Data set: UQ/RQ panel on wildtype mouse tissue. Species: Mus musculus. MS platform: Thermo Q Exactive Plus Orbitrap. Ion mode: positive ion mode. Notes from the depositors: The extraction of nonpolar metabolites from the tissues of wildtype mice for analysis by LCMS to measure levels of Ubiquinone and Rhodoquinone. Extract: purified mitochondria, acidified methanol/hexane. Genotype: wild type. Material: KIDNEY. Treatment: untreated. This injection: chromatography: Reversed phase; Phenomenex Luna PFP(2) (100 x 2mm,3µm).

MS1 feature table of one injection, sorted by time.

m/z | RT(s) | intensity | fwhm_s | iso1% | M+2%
874.782 | 274 | 1.1e5 | 7 | - | -
704.527 | 274 | 1.0e5 | 6 | - | -
812.505 | 274 | 9.7e4 | 3 | - | -
900.787 | 274 | 8.5e4 | 4 | - | -
933.662 | 274 | 8.3e4 | 7 | - | -
698.585 | 274 | 7.9e4 | 3 | - | -
902.812 | 274 | 7.2e4 | 4 | - | -
993.726 | 274 | 6.6e4 | 11 | - | -
605.417 | 274 | 5.0e4 | 3 | - | -
889.658 | 275 | 1.2e5 | 2 | - | -
981.711 | 275 | 8.9e4 | 3 | - | -
639.717 | 275 | 8.7e4 | 5 | - | -
754.622 | 276 | 1.8e5 | 4 | - | -
845.646 | 276 | 1.6e5 | 4 | - | -
699.502 | 276 | 1.5e5 | 2 | - | -
858.665 | 276 | 1.5e5 | 12 | - | -
913.730 | 276 | 1.4e5 | 8 | - | -
965.718 | 276 | 1.3e5 | 8 | - | -
977.775 | 276 | 1.2e5 | 4 | 76 | -
696.569 | 276 | 1.0e5 | 7 | - | -
877.623 | 276 | 7.7e4 | 4 | 67 | -
624.593 | 276 | 7.1e4 | 7 | - | -
890.630 | 276 | 6.6e4 | 5 | - | -
929.717 | 276 | 1.2e5 | 7 | - | -
893.601 | 276 | 7.5e4 | 4 | - | -
618.342 | 276 | 4.8e4 | 5 | - | -
960.784 | 277 | 1.1e5 | 4 | - | -
928.734 | 277 | 8.9e4 | 9 | - | -
950.712 | 277 | 7.7e4 | 6 | - | -
655.570 | 277 | 7.6e4 | 5 | - | -
764.656 | 277 | 4.7e4 | 2 | - | -
852.275 | 277 | 4.1e4 | 2 | - | -
960.772 | 278 | 1.5e5 | 5 | - | -
632.574 | 278 | 6.4e4 | 5 | - | -
612.590 | 278 | 6.0e4 | 2 | - | -
776.236 | 278 | 4.5e4 | 6 | - | -
903.670 | 278 | 1.5e5 | 4 | 60 | -
909.723 | 278 | 1.3e5 | 4 | 59 | -
658.575 | 278 | 1.2e5 | 5 | - | -
948.747 | 278 | 1.1e5 | 4 | - | -
658.475 | 278 | 1.0e5 | 4 | - | -
924.772 | 278 | 1.0e5 | 15 | - | -
936.749 | 278 | 9.7e4 | 7 | - | -
638.985 | 278 | 8.7e4 | 2 | - | -
634.576 | 278 | 8.4e4 | 3 | - | -
986.752 | 278 | 6.3e4 | 4 | - | -
986.264 | 278 | 6.0e4 | 7 | - | -
931.733 | 279 | 1.6e5 | 3 | 54 | -
634.982 | 279 | 1.4e5 | 2 | 45 | -
632.464 | 279 | 1.2e5 | 3 | - | -
917.737 | 279 | 1.2e5 | 2 | - | -
646.598 | 279 | 1.2e5 | 4 | - | -
621.975 | 279 | 1.0e5 | 2 | 56 | -
841.673 | 279 | 9.2e4 | 6 | - | -
704.611 | 279 | 9.1e4 | 10 | - | -
855.629 | 279 | 8.7e4 | 7 | - | -
935.233 | 279 | 7.4e4 | 2 | - | -
905.723 | 279 | 6.2e4 | 4 | - | -
647.991 | 279 | 6.2e4 | 2 | - | -
799.622 | 279 | 1.7e5 | 3 | - | -
956.737 | 279 | 1.5e5 | 3 | - | -
921.738 | 279 | 1.2e5 | 6 | - | -
695.564 | 279 | 1.2e5 | 2 | - | -
899.724 | 279 | 1.1e5 | 6 | - | -
942.722 | 279 | 1.1e5 | 3 | - | -
969.256 | 279 | 1.0e5 | 2 | - | -
901.719 | 279 | 8.6e4 | 3 | - | -
697.579 | 279 | 6.7e4 | 5 | - | -
880.734 | 279 | 6.6e4 | 3 | - | -
700.235 | 279 | 5.5e4 | 3 | - | -
825.620 | 280 | 1.7e5 | 7 | - | -
895.726 | 280 | 1.6e5 | 3 | 60 | -
939.721 | 280 | 1.6e5 | 4 | - | -
703.561 | 280 | 1.6e5 | 4 | - | -
921.724 | 280 | 1.6e5 | 4 | - | -
815.643 | 280 | 1.5e5 | 5 | - | -
831.590 | 280 | 1.4e5 | 2 | - | -
860.639 | 280 | 1.4e5 | 8 | - | -
967.737 | 280 | 1.2e5 | 3 | 79 | -
949.713 | 280 | 1.2e5 | 4 | - | -
937.727 | 280 | 1.1e5 | 5 | - | -
887.689 | 280 | 1.1e5 | 5 | - | -
885.698 | 280 | 1.0e5 | 5 | - | -
966.737 | 280 | 9.8e4 | 4 | - | -
933.696 | 280 | 9.7e4 | 4 | - | -
778.674 | 280 | 5.7e4 | 4 | - | -
678.600 | 280 | 3.9e4 | 4 | - | -
951.719 | 280 | 1.2e5 | 2 | - | -
977.758 | 280 | 1.2e5 | 9 | 87 | -
742.625 | 280 | 9.8e4 | 5 | - | -
842.652 | 280 | 7.6e4 | 7 | - | -
685.751 | 280 | 7.0e4 | 3 | - | -
934.739 | 281 | 1.8e5 | 7 | - | -
872.702 | 281 | 1.4e5 | 5 | - | -
920.722 | 281 | 1.2e5 | 7 | - | -
664.018 | 282 | 7.8e4 | 5 | - | -
894.694 | 282 | 7.2e4 | 2 | - | -
662.447 | 282 | 7.0e4 | 3 | - | -
721.504 | 282 | 1.9e5 | 4 | - | -
670.408 | 282 | 1.7e5 | 2 | 40 | -
